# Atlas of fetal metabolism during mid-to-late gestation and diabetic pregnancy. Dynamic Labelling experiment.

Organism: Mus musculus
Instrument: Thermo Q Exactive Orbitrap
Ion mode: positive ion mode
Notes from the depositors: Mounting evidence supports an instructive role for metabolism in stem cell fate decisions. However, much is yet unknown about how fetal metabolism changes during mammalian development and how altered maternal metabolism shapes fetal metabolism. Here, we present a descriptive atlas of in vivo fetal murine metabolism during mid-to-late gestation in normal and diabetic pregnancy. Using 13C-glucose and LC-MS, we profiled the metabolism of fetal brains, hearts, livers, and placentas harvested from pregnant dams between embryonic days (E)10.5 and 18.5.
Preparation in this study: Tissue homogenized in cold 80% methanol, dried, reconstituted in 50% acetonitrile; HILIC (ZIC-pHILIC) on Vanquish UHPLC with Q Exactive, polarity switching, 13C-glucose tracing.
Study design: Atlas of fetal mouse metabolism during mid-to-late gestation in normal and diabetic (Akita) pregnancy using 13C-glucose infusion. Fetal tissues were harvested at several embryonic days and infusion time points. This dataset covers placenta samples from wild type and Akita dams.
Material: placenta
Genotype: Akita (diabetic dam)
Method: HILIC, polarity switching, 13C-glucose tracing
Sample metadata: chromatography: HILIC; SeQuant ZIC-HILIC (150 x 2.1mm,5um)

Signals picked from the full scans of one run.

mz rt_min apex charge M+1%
200.200 26.00 2.8e3 - -
795.736 26.00 2.7e3 - -
800.808 26.06 3.3e3 - -
406.221 26.06 3.2e3 - -
123.091 26.06 2.7e3 - -
128.948 26.12 4.7e4 - -
90.092 26.12 3.5e4 - -
128.962 26.12 6.9e3 - -
447.346 26.12 3.7e3 - -
140.070 26.12 2.5e3 - -
128.969 26.17 6.3e3 - -
888.737 26.17 3.4e3 - -
526.429 26.17 3.3e3 - -
319.903 26.17 2.6e3 - -
249.184 26.17 2.5e3 - -
138.055 26.17 2.4e3 - -
804.756 26.23 1.2e4 - -
625.800 26.23 6.7e3 - -
866.757 26.23 4.6e3 - -
884.789 26.23 3.4e3 - -
120.024 26.23 2.3e3 - -
141.066 26.29 3.3e3 - -
213.036 26.29 2.6e3 - -
452.319 26.29 2.6e3 - -
848.717 26.35 3.6e3 - -
214.028 26.35 2.3e3 - -
229.199 26.35 2.1e3 - -
113.111 26.35 2.0e3 - -
870.698 26.40 6.6e3 - -
793.763 26.40 4.4e3 - -
771.781 26.40 3.8e3 - -
438.377 26.40 2.9e3 - -
253.179 26.40 2.6e3 - -
128.970 26.46 8.1e3 - -
113.119 26.46 7.1e3 - -
413.858 26.46 6.5e3 - -
932.699 26.46 4.2e3 - -
187.096 26.46 2.5e3 - -
128.949 26.52 4.0e4 - -
112.108 26.52 3.1e4 - -
